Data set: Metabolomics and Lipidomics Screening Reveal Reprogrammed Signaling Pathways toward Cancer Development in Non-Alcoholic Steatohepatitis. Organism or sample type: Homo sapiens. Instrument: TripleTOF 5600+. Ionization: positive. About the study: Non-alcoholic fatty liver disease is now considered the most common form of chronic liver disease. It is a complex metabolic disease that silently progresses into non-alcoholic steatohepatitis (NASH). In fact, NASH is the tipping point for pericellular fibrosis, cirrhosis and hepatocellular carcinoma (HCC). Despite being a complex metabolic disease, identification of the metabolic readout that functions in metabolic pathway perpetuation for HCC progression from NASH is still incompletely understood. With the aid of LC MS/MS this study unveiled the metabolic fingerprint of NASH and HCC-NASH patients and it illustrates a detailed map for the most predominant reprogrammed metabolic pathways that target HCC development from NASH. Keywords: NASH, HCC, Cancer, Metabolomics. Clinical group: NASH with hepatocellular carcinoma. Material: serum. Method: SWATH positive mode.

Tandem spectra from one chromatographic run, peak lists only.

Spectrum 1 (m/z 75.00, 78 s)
51.024 | 4; 53.003 | 9; 53.020 | 18; 53.038 | 12; 54.007 | 5; 55.053 | 11; 56.051 | 9; 59.049 | 100; 60.080 | 6; 64.015 | 17; 67.022 | 14; 69.049 | 12; 70.066 | 16; 72.078 | 23

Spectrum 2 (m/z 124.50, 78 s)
56.049 | 7; 64.017 | 21; 69.071 | 3; 70.066 | 22; 80.948 | 100; 82.945 | 47; 84.047 | 6; 84.081 | 18; 85.083 | 5; 90.978 | 27; 116.074 | 5

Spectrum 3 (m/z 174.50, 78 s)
70.064 | 6; 80.946 | 100; 82.944 | 47; 83.059 | 7; 84.081 | 25; 90.976 | 45; 95.060 | 6; 96.066 | 11; 96.920 | 6; 110.071 | 22; 127.026 | 5; 130.086 | 14; 138.907 | 12; 140.904 | 5; 156.077 | 8; 157.085 | 6; 170.093 | 16; 171.098 | 6

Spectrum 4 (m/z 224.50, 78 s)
80.946 | 100; 82.943 | 42; 90.975 | 53; 96.920 | 14; 98.917 | 7; 120.001 | 4; 143.029 | 4; 148.932 | 4; 158.962 | 19; 164.919 | 14; 177.059 | 10; 191.040 | 13; 191.075 | 5; 200.039 | 6; 202.069 | 8; 203.051 | 22; 205.092 | 4; 219.082 | 9

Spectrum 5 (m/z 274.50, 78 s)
80.946 | 100; 82.944 | 36; 90.976 | 21; 96.920 | 12; 104.106 | 9; 138.905 | 13; 140.903 | 8; 158.963 | 12; 164.922 | 16; 191.040 | 11; 198.861 | 8; 200.040 | 8; 206.893 | 24; 208.891 | 16; 216.922 | 29; 218.919 | 13; 221.019 | 41; 226.951 | 11

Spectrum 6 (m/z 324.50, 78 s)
80.948 | 100; 82.945 | 37; 90.977 | 23; 96.922 | 14; 158.966 | 9; 164.921 | 13; 191.042 | 28; 196.866 | 16; 198.863 | 17; 206.896 | 35; 208.893 | 24; 216.924 | 64; 218.922 | 29; 221.019 | 32; 254.824 | 10; 256.823 | 11; 280.094 | 63; 301.143 | 15

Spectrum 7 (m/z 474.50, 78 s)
80.947 | 26; 158.963 | 21; 191.041 | 20; 196.865 | 21; 198.861 | 21; 206.893 | 38; 208.891 | 30; 216.923 | 100; 218.920 | 42; 226.952 | 37; 232.897 | 17; 254.824 | 21; 256.820 | 31; 258.820 | 16; 264.852 | 21; 266.850 | 24; 392.795 | 15; 467.104 | 15

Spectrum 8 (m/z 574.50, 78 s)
158.964 | 17; 191.041 | 14; 198.862 | 14; 206.895 | 34; 208.891 | 24; 216.923 | 100; 218.921 | 34; 226.951 | 41; 232.898 | 14; 254.824 | 24; 256.821 | 30; 258.818 | 15; 264.852 | 19; 266.850 | 20; 382.768 | 19; 390.799 | 18; 392.797 | 23; 450.756 | 14

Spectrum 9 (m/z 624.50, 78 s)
158.964 | 18; 206.894 | 28; 208.891 | 17; 216.923 | 100; 218.920 | 32; 226.952 | 54; 232.897 | 22; 254.824 | 28; 256.821 | 37; 258.818 | 18; 264.853 | 22; 266.851 | 20; 382.767 | 28; 384.765 | 18; 390.799 | 18; 392.797 | 24; 508.711 | 21; 510.710 | 17

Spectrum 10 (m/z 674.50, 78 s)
158.962 | 14; 191.040 | 15; 206.893 | 24; 208.889 | 14; 216.921 | 100; 218.919 | 36; 226.950 | 51; 232.897 | 20; 254.822 | 18; 256.819 | 22; 264.851 | 15; 266.848 | 15; 382.766 | 17; 390.798 | 18; 392.795 | 18; 400.826 | 20; 402.823 | 18; 528.767 | 15

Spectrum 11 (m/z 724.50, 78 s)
206.893 | 19; 216.922 | 100; 218.920 | 34; 226.951 | 59; 232.897 | 18; 382.765 | 20; 390.799 | 22; 392.795 | 24; 400.826 | 19; 402.823 | 19; 576.701 | 20; 586.729 | 19; 702.647 | 22; 704.642 | 21; 710.662 | 21; 712.674 | 23; 714.671 | 22; 722.705 | 19

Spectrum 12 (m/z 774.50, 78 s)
216.923 | 100; 218.921 | 33; 226.953 | 69; 382.770 | 26; 390.801 | 28; 392.799 | 36; 508.715 | 29; 518.744 | 28; 634.662 | 28; 636.660 | 25; 646.688 | 24; 752.579 | 31; 758.601 | 28; 760.611 | 37; 762.605 | 42; 764.597 | 29; 770.631 | 39; 772.629 | 41

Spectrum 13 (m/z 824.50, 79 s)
216.923 | 100; 218.920 | 32; 226.951 | 67; 566.671 | 29; 752.573 | 29; 760.596 | 29; 800.514 | 45; 802.503 | 56; 804.499 | 45; 806.500 | 42; 808.542 | 49; 810.536 | 57; 812.535 | 62; 814.526 | 40; 816.542 | 44; 818.565 | 45; 820.562 | 60; 822.552 | 56

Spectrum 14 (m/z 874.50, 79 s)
216.923 | 100; 226.952 | 81; 788.468 | 37; 790.476 | 40; 792.471 | 45; 794.462 | 39; 798.498 | 48; 800.507 | 63; 802.499 | 52; 804.492 | 35; 808.530 | 35; 810.537 | 54; 812.533 | 41; 814.516 | 34; 816.517 | 37; 818.556 | 38; 820.559 | 43; 822.551 | 35

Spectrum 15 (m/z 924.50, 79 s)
216.923 | 100; 226.951 | 87; 790.478 | 56; 792.474 | 56; 794.472 | 48; 796.458 | 50; 798.506 | 57; 800.505 | 79; 802.505 | 75; 804.497 | 57; 806.496 | 50; 810.533 | 75; 812.524 | 78; 814.521 | 50; 902.570 | 56; 906.593 | 63; 908.604 | 53; 914.573 | 63

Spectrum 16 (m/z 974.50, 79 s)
216.922 | 100; 226.950 | 89; 782.442 | 49; 790.478 | 53; 792.473 | 54; 952.520 | 79; 953.510 | 50; 954.539 | 80; 956.537 | 76; 958.532 | 81; 960.529 | 61; 962.503 | 73; 964.541 | 67; 965.514 | 44; 966.564 | 62; 968.560 | 75; 970.521 | 57; 972.520 | 53

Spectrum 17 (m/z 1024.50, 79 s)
216.923 | 79; 226.952 | 83; 1002.470 | 57; 1004.470 | 95; 1006.469 | 97; 1007.458 | 54; 1008.458 | 86; 1009.472 | 63; 1010.473 | 82; 1012.487 | 100; 1013.489 | 58; 1014.488 | 97; 1015.491 | 55; 1016.490 | 82; 1017.511 | 55; 1018.472 | 91; 1020.481 | 77; 1022.515 | 67

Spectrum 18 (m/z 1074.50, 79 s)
216.921 | 67; 226.951 | 79; 800.502 | 56; 802.495 | 51; 1052.420 | 90; 1053.481 | 54; 1054.411 | 73; 1055.451 | 56; 1056.403 | 77; 1058.420 | 74; 1059.452 | 52; 1060.417 | 88; 1062.423 | 79; 1064.428 | 100; 1066.423 | 89; 1068.427 | 67; 1070.448 | 79; 1072.439 | 90

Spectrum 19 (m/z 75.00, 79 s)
53.001 | 19; 54.001 | 29; 55.057 | 13; 56.048 | 10; 58.995 | 5; 59.048 | 100; 61.027 | 17; 61.514 | 7; 62.022 | 15; 64.014 | 41; 65.037 | 3; 69.041 | 18; 70.064 | 23; 72.081 | 4

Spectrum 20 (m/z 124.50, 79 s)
56.049 | 5; 64.015 | 15; 70.064 | 15; 80.946 | 100; 82.943 | 33; 84.042 | 5; 84.080 | 14; 90.976 | 17; 116.071 | 3

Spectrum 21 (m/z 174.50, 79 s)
70.064 | 13; 80.947 | 100; 82.944 | 37; 83.059 | 3; 84.080 | 19; 90.976 | 30; 95.060 | 4; 96.067 | 6; 96.920 | 5; 109.075 | 4; 110.070 | 13; 130.086 | 11; 138.904 | 7; 140.901 | 4; 151.046 | 5; 156.074 | 6; 157.083 | 4; 170.092 | 11

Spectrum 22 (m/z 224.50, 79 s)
80.946 | 100; 82.943 | 45; 90.975 | 53; 96.920 | 15; 98.918 | 8; 120.001 | 4; 138.904 | 5; 158.963 | 19; 159.051 | 7; 164.919 | 10; 177.059 | 12; 191.040 | 18; 200.040 | 5; 202.067 | 8; 203.052 | 48; 204.052 | 7; 205.092 | 5; 219.082 | 25

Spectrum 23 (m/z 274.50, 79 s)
80.947 | 100; 82.944 | 32; 90.976 | 17; 96.922 | 11; 104.107 | 16; 138.906 | 10; 140.903 | 6; 158.964 | 8; 164.921 | 10; 191.040 | 10; 196.865 | 7; 206.894 | 15; 208.891 | 9; 216.923 | 19; 218.922 | 9; 219.082 | 8; 221.019 | 47; 226.952 | 7

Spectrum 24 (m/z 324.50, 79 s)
80.947 | 80; 82.944 | 33; 90.977 | 23; 96.922 | 14; 104.107 | 12; 138.906 | 11; 164.921 | 14; 191.040 | 41; 196.866 | 17; 198.862 | 18; 206.895 | 36; 208.892 | 22; 216.923 | 56; 218.920 | 27; 221.019 | 68; 280.092 | 100; 281.096 | 14; 301.143 | 15

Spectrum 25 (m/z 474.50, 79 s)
80.946 | 29; 82.943 | 16; 90.975 | 17; 158.962 | 18; 191.039 | 26; 196.864 | 17; 198.862 | 24; 206.893 | 39; 208.890 | 28; 216.922 | 100; 218.919 | 38; 226.950 | 38; 254.822 | 23; 256.820 | 35; 258.817 | 17; 264.851 | 18; 266.849 | 23; 280.091 | 16

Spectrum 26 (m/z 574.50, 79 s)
191.041 | 21; 198.862 | 19; 206.894 | 36; 208.891 | 23; 216.923 | 100; 218.921 | 33; 226.952 | 40; 232.897 | 16; 254.823 | 25; 256.821 | 37; 258.818 | 18; 264.853 | 17; 266.850 | 20; 382.769 | 22; 390.800 | 19; 392.797 | 24; 440.729 | 16; 450.759 | 15

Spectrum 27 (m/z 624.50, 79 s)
191.040 | 25; 206.893 | 28; 208.891 | 22; 216.922 | 100; 218.920 | 34; 226.950 | 52; 232.897 | 25; 254.823 | 31; 256.820 | 43; 258.817 | 24; 264.853 | 24; 266.849 | 22; 380.768 | 19; 382.766 | 29; 390.797 | 22; 392.795 | 27; 498.683 | 19; 508.713 | 22

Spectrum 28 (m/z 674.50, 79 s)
158.963 | 15; 191.040 | 22; 206.893 | 23; 208.890 | 15; 216.923 | 100; 218.920 | 31; 226.953 | 47; 232.898 | 19; 254.822 | 19; 256.820 | 23; 266.849 | 16; 382.767 | 17; 390.798 | 18; 392.796 | 22; 400.829 | 19; 402.825 | 17; 440.727 | 16; 558.637 | 15

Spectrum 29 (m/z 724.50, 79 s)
191.040 | 22; 206.894 | 22; 216.923 | 100; 218.920 | 36; 226.952 | 52; 232.898 | 23; 256.823 | 19; 382.770 | 23; 390.800 | 21; 392.795 | 27; 576.700 | 21; 578.696 | 18; 586.731 | 20; 702.645 | 24; 704.639 | 22; 710.660 | 23; 712.675 | 25; 714.672 | 26

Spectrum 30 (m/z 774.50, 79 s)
216.923 | 100; 218.920 | 34; 226.952 | 69; 382.765 | 30; 390.799 | 27; 392.796 | 34; 634.658 | 29; 644.685 | 28; 752.577 | 36; 754.572 | 36; 758.593 | 29; 760.608 | 48; 762.607 | 49; 764.598 | 31; 766.587 | 29; 768.629 | 28; 770.635 | 44; 772.630 | 47

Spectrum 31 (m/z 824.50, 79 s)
216.923 | 100; 218.920 | 33; 226.951 | 67; 566.667 | 33; 568.669 | 33; 782.449 | 32; 800.504 | 44; 802.500 | 67; 804.493 | 44; 806.495 | 51; 808.531 | 53; 810.532 | 70; 812.528 | 66; 814.524 | 50; 816.524 | 51; 818.564 | 62; 820.561 | 67; 822.556 | 60

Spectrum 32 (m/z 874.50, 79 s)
216.922 | 100; 226.951 | 82; 790.473 | 47; 792.471 | 51; 798.505 | 37; 800.507 | 50; 802.501 | 51; 804.487 | 42; 806.484 | 45; 808.539 | 36; 810.537 | 52; 812.533 | 45; 818.557 | 42; 820.554 | 43; 822.556 | 46; 828.588 | 39; 858.593 | 43; 872.552 | 41

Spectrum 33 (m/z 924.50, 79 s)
216.921 | 100; 226.950 | 78; 790.476 | 67; 792.465 | 72; 794.455 | 52; 796.467 | 55; 798.500 | 75; 800.503 | 83; 802.495 | 77; 804.496 | 56; 808.520 | 54; 810.527 | 81; 812.520 | 73; 902.561 | 56; 904.572 | 52; 906.577 | 83; 908.602 | 60; 912.538 | 64

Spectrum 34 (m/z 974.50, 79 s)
216.923 | 99; 226.953 | 86; 780.449 | 55; 782.446 | 68; 784.441 | 61; 790.468 | 68; 792.474 | 65; 794.467 | 54; 952.513 | 73; 954.510 | 92; 955.497 | 60; 956.533 | 100; 958.535 | 64; 960.526 | 64; 962.507 | 63; 964.521 | 85; 966.518 | 90; 967.527 | 48

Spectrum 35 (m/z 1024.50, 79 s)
216.923 | 71; 226.951 | 70; 808.510 | 50; 1002.471 | 82; 1004.472 | 70; 1006.453 | 100; 1008.471 | 73; 1010.472 | 73; 1011.463 | 50; 1012.494 | 57; 1014.489 | 91; 1015.469 | 57; 1016.497 | 96; 1018.473 | 79; 1019.483 | 50; 1020.466 | 80; 1022.495 | 83; 1024.515 | 48

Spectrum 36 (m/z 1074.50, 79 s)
216.923 | 60; 226.951 | 74; 800.505 | 65; 802.501 | 59; 808.500 | 53; 1052.404 | 80; 1054.388 | 100; 1056.402 | 84; 1058.419 | 99; 1060.425 | 77; 1062.428 | 98; 1063.460 | 46; 1064.429 | 93; 1066.418 | 98; 1068.428 | 86; 1069.434 | 48; 1070.430 | 69; 1072.436 | 78

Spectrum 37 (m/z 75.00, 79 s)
52.028 | 20; 53.001 | 20; 53.040 | 20; 56.048 | 16; 57.035 | 11; 58.065 | 21; 59.047 | 100; 62.029 | 22; 64.015 | 22; 69.036 | 9; 69.847 | 17; 70.064 | 38; 71.075 | 6; 72.078 | 12

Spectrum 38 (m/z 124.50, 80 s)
56.048 | 5; 64.015 | 17; 70.064 | 14; 80.946 | 100; 82.943 | 32; 84.042 | 12; 84.079 | 16; 90.974 | 18; 104.105 | 6; 116.067 | 4

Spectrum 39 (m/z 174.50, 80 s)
60.056 | 9; 70.065 | 47; 80.947 | 100; 82.944 | 45; 84.080 | 25; 90.976 | 34; 96.068 | 11; 96.921 | 7; 110.071 | 19; 116.070 | 12; 130.089 | 22; 138.906 | 9; 140.903 | 8; 151.047 | 10; 156.076 | 11; 158.093 | 7; 170.092 | 14; 171.095 | 6

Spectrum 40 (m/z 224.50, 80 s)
80.947 | 100; 82.945 | 40; 90.977 | 42; 96.922 | 13; 98.919 | 5; 120.004 | 4; 138.906 | 4; 158.964 | 12; 159.050 | 9; 164.921 | 7; 177.060 | 10; 191.040 | 16; 202.066 | 6; 203.052 | 56; 204.057 | 8; 218.086 | 4; 219.083 | 26; 220.084 | 4

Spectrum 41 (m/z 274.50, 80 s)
80.948 | 100; 82.946 | 29; 90.977 | 17; 96.923 | 10; 104.108 | 23; 138.907 | 9; 158.966 | 7; 164.922 | 9; 191.042 | 9; 196.866 | 7; 203.053 | 7; 206.895 | 14; 208.891 | 11; 216.924 | 20; 219.083 | 15; 221.020 | 60; 222.024 | 8; 226.953 | 7

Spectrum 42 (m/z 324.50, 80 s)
80.948 | 94; 82.946 | 35; 90.978 | 22; 96.922 | 16; 104.108 | 13; 191.042 | 47; 196.866 | 17; 198.864 | 19; 203.054 | 25; 206.896 | 34; 208.893 | 25; 216.924 | 57; 218.922 | 29; 221.020 | 79; 256.823 | 12; 280.095 | 100; 281.099 | 18; 301.145 | 15

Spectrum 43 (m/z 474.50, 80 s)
80.948 | 27; 158.965 | 17; 191.042 | 29; 196.866 | 21; 198.863 | 20; 206.896 | 36; 208.892 | 27; 216.924 | 100; 218.921 | 38; 226.953 | 33; 232.898 | 18; 254.826 | 19; 256.823 | 35; 258.820 | 16; 264.854 | 19; 266.851 | 19; 280.094 | 17; 392.797 | 14

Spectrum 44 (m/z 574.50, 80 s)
191.041 | 28; 198.862 | 16; 206.893 | 36; 208.891 | 24; 216.923 | 100; 218.921 | 35; 226.952 | 40; 232.898 | 17; 254.823 | 29; 256.820 | 39; 258.818 | 18; 264.852 | 21; 266.850 | 21; 382.767 | 23; 390.800 | 17; 392.798 | 23; 440.730 | 16; 450.757 | 16

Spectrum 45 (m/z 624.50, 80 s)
191.042 | 29; 206.895 | 31; 208.892 | 23; 216.924 | 100; 218.922 | 32; 226.954 | 49; 232.899 | 21; 254.825 | 36; 256.822 | 46; 258.820 | 23; 264.853 | 23; 266.851 | 24; 382.769 | 33; 384.767 | 19; 390.801 | 20; 392.799 | 25; 508.719 | 21; 510.712 | 18

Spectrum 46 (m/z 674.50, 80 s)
191.041 | 31; 206.895 | 24; 208.892 | 16; 216.924 | 100; 218.922 | 34; 226.954 | 50; 232.899 | 24; 254.825 | 23; 256.821 | 26; 264.854 | 17; 266.850 | 19; 382.767 | 17; 392.799 | 22; 400.828 | 20; 402.825 | 17; 430.696 | 16; 566.674 | 16; 568.670 | 16

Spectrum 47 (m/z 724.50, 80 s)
191.043 | 20; 206.896 | 19; 216.925 | 100; 218.922 | 33; 226.954 | 54; 232.901 | 23; 256.823 | 21; 382.769 | 23; 390.802 | 21; 392.799 | 25; 576.705 | 18; 586.732 | 25; 702.652 | 27; 704.654 | 23; 706.638 | 18; 710.668 | 21; 712.684 | 24; 714.674 | 23

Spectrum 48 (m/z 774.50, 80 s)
191.042 | 24; 216.924 | 100; 218.922 | 30; 226.953 | 58; 382.769 | 30; 390.802 | 25; 392.798 | 33; 508.714 | 27; 634.659 | 26; 644.686 | 31; 752.574 | 37; 754.570 | 32; 758.594 | 24; 760.605 | 36; 762.604 | 46; 764.596 | 34; 770.628 | 41; 772.631 | 39

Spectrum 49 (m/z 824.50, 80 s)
216.924 | 100; 226.953 | 65; 684.587 | 41; 692.621 | 42; 694.619 | 36; 752.578 | 36; 800.507 | 52; 802.503 | 60; 804.501 | 54; 806.512 | 46; 808.538 | 57; 810.541 | 77; 812.535 | 63; 814.529 | 48; 816.524 | 54; 818.561 | 60; 820.561 | 77; 822.557 | 63

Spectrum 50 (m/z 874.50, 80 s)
216.924 | 100; 226.953 | 74; 790.477 | 45; 792.470 | 47; 794.470 | 37; 798.497 | 51; 800.499 | 59; 802.500 | 49; 804.490 | 46; 808.539 | 60; 810.534 | 46; 812.534 | 49; 814.521 | 38; 816.504 | 36; 818.543 | 41; 820.561 | 40; 822.558 | 38; 852.584 | 42

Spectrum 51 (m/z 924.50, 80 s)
216.923 | 100; 226.951 | 73; 790.471 | 62; 792.475 | 66; 794.461 | 58; 796.472 | 54; 798.500 | 65; 800.490 | 82; 802.497 | 93; 804.487 | 59; 806.493 | 53; 810.529 | 72; 812.528 | 73; 902.550 | 57; 904.567 | 71; 906.594 | 54; 908.574 | 78; 916.565 | 61

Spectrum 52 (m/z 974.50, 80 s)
216.923 | 100; 226.952 | 77; 780.442 | 56; 782.443 | 53; 784.441 | 57; 790.481 | 65; 792.474 | 67; 798.484 | 59; 952.486 | 75; 954.537 | 94; 956.532 | 87; 958.519 | 89; 960.518 | 73; 962.508 | 68; 966.555 | 53; 968.550 | 73; 970.517 | 57; 972.514 | 61

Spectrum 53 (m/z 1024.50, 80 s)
216.924 | 73; 226.953 | 71; 780.445 | 52; 782.446 | 56; 792.470 | 55; 810.530 | 69; 1002.460 | 76; 1004.468 | 86; 1006.471 | 81; 1008.457 | 88; 1010.458 | 81; 1012.491 | 82; 1014.490 | 100; 1016.507 | 93; 1017.468 | 53; 1018.476 | 71; 1020.466 | 83; 1022.504 | 96

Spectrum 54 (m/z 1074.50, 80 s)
216.923 | 52; 226.951 | 57; 792.473 | 41; 800.501 | 43; 802.499 | 52; 804.491 | 48; 1052.397 | 84; 1054.394 | 62; 1055.473 | 43; 1056.392 | 81; 1058.411 | 63; 1060.428 | 55; 1062.423 | 100; 1064.427 | 92; 1065.442 | 53; 1066.422 | 90; 1068.412 | 49; 1072.443 | 88

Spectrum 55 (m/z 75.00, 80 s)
50.985 | 4; 53.002 | 34; 53.036 | 13; 54.016 | 4; 55.015 | 13; 55.055 | 13; 56.048 | 35; 58.064 | 7; 58.999 | 9; 59.050 | 100; 60.048 | 14; 61.038 | 32; 64.015 | 52; 67.022 | 14; 70.064 | 30; 72.081 | 38

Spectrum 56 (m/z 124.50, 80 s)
56.049 | 5; 58.064 | 7; 60.079 | 7; 64.015 | 16; 70.064 | 14; 72.078 | 4; 80.946 | 100; 81.030 | 4; 82.943 | 38; 84.043 | 9; 84.079 | 14; 90.975 | 21; 96.078 | 4; 104.107 | 13

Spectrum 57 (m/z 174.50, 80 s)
60.056 | 11; 70.065 | 80; 80.948 | 100; 82.945 | 46; 83.059 | 7; 84.081 | 23; 90.978 | 34; 96.069 | 9; 110.072 | 21; 116.072 | 23; 124.086 | 8; 130.093 | 25; 137.069 | 10; 138.053 | 13; 138.908 | 9; 151.049 | 10; 158.093 | 12; 170.093 | 13

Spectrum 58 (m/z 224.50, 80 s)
80.947 | 100; 82.945 | 35; 90.976 | 46; 96.921 | 12; 98.919 | 6; 158.966 | 12; 159.052 | 8; 164.920 | 5; 177.062 | 9; 191.041 | 18; 202.067 | 5; 203.053 | 64; 204.058 | 17; 205.062 | 4; 218.088 | 9; 219.026 | 4; 219.085 | 24; 220.089 | 4

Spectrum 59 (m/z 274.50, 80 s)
80.948 | 100; 82.945 | 33; 90.977 | 17; 96.922 | 12; 104.107 | 25; 138.907 | 9; 164.922 | 8; 191.040 | 12; 198.862 | 8; 203.054 | 15; 206.895 | 16; 208.893 | 11; 216.923 | 20; 218.922 | 8; 219.084 | 15; 221.019 | 78; 222.022 | 11; 236.994 | 8

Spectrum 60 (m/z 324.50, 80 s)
80.946 | 87; 82.944 | 34; 90.976 | 23; 96.921 | 16; 104.107 | 14; 191.041 | 40; 196.864 | 17; 198.862 | 16; 203.051 | 42; 206.894 | 32; 208.891 | 20; 216.923 | 56; 218.920 | 26; 219.083 | 12; 221.019 | 71; 280.092 | 100; 281.096 | 17; 301.142 | 16

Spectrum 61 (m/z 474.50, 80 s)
80.948 | 27; 90.977 | 15; 158.965 | 18; 191.042 | 34; 196.867 | 23; 198.864 | 25; 206.895 | 42; 208.893 | 30; 216.924 | 100; 218.922 | 42; 226.954 | 34; 232.899 | 18; 254.825 | 24; 256.824 | 40; 258.820 | 17; 264.855 | 18; 266.851 | 20; 280.094 | 25

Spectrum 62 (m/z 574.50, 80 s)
191.041 | 26; 196.865 | 18; 198.862 | 15; 206.894 | 39; 208.891 | 27; 216.923 | 100; 218.920 | 33; 226.951 | 33; 232.896 | 16; 254.824 | 27; 256.821 | 37; 258.818 | 18; 264.853 | 22; 266.850 | 25; 382.766 | 20; 390.799 | 18; 392.795 | 23; 450.755 | 17

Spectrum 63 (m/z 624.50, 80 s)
191.040 | 34; 206.893 | 34; 208.890 | 23; 216.922 | 100; 218.920 | 31; 226.952 | 48; 232.898 | 23; 254.823 | 37; 256.820 | 51; 258.818 | 28; 264.852 | 27; 266.849 | 26; 382.766 | 32; 384.764 | 21; 390.799 | 22; 392.797 | 27; 498.683 | 20; 508.714 | 23

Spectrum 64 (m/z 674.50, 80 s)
191.041 | 31; 206.895 | 25; 216.923 | 100; 218.921 | 34; 226.952 | 46; 232.897 | 23; 254.826 | 24; 256.823 | 32; 258.821 | 18; 264.855 | 19; 266.851 | 18; 382.768 | 20; 392.798 | 21; 400.827 | 22; 402.827 | 22; 430.698 | 17; 432.695 | 17; 440.728 | 17

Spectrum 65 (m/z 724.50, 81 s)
191.041 | 25; 203.054 | 22; 206.895 | 21; 216.924 | 100; 218.921 | 38; 226.953 | 50; 232.898 | 24; 256.822 | 25; 382.770 | 26; 390.800 | 23; 392.798 | 30; 400.833 | 21; 402.826 | 24; 576.704 | 21; 702.650 | 30; 704.647 | 25; 712.680 | 28; 714.674 | 26

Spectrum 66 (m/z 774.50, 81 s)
191.042 | 29; 216.923 | 100; 218.920 | 31; 226.953 | 58; 256.822 | 26; 382.768 | 28; 392.795 | 31; 430.697 | 25; 634.657 | 26; 644.688 | 27; 752.578 | 36; 754.573 | 27; 758.594 | 28; 760.610 | 43; 762.605 | 47; 764.600 | 33; 770.634 | 45; 772.637 | 44

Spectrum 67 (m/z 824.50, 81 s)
216.922 | 100; 226.951 | 58; 684.582 | 33; 692.613 | 34; 694.614 | 36; 762.595 | 33; 800.502 | 50; 802.497 | 74; 804.493 | 52; 806.508 | 45; 808.531 | 57; 810.526 | 80; 812.525 | 69; 814.511 | 44; 816.524 | 58; 818.560 | 61; 820.560 | 65; 822.557 | 53

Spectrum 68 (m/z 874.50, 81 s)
216.923 | 100; 226.952 | 68; 782.436 | 47; 788.465 | 33; 790.471 | 42; 792.468 | 47; 796.465 | 34; 798.502 | 40; 800.499 | 54; 802.502 | 49; 804.494 | 46; 808.528 | 45; 810.529 | 55; 812.520 | 53; 814.519 | 34; 818.563 | 35; 820.567 | 47; 822.548 | 35

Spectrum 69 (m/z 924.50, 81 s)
216.923 | 100; 226.952 | 80; 790.471 | 58; 792.476 | 76; 794.468 | 56; 796.464 | 64; 798.505 | 65; 800.507 | 91; 802.507 | 84; 804.492 | 60; 806.488 | 63; 810.530 | 88; 812.533 | 60; 904.561 | 72; 906.602 | 59; 910.573 | 56; 914.553 | 62; 916.554 | 62

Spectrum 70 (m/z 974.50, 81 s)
216.924 | 100; 226.953 | 75; 782.444 | 68; 790.478 | 73; 792.471 | 84; 794.469 | 71; 796.465 | 65; 802.492 | 70; 952.515 | 77; 954.525 | 88; 956.538 | 92; 958.543 | 79; 960.517 | 80; 962.527 | 79; 964.551 | 81; 966.562 | 77; 968.545 | 61; 972.522 | 67

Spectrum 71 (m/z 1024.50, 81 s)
216.924 | 62; 226.953 | 54; 780.455 | 45; 782.447 | 57; 784.443 | 53; 812.519 | 48; 1002.461 | 78; 1004.476 | 100; 1005.505 | 46; 1006.473 | 82; 1008.461 | 81; 1010.468 | 87; 1011.483 | 48; 1012.500 | 84; 1014.500 | 81; 1016.488 | 93; 1018.471 | 75; 1020.471 | 69

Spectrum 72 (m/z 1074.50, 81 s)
226.953 | 50; 798.504 | 55; 800.503 | 72; 802.497 | 60; 804.490 | 53; 810.528 | 66; 812.541 | 60; 1052.420 | 79; 1054.399 | 89; 1056.409 | 88; 1058.392 | 74; 1060.420 | 98; 1062.428 | 85; 1064.427 | 100; 1066.435 | 95; 1068.424 | 76; 1070.444 | 78; 1072.457 | 87

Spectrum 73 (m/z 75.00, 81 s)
53.001 | 20; 53.038 | 15; 54.034 | 11; 56.052 | 43; 57.035 | 9; 58.063 | 23; 59.049 | 100; 60.053 | 14; 62.024 | 9; 64.017 | 14; 65.038 | 19; 66.037 | 19; 67.052 | 5; 68.047 | 10; 69.043 | 10; 70.064 | 15; 72.080 | 49; 73.069 | 20

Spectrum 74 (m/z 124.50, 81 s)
56.049 | 6; 58.064 | 25; 59.072 | 8; 64.014 | 14; 70.064 | 11; 80.946 | 100; 82.944 | 32; 84.044 | 16; 84.079 | 9; 90.976 | 18; 96.077 | 16; 104.107 | 8; 118.086 | 25
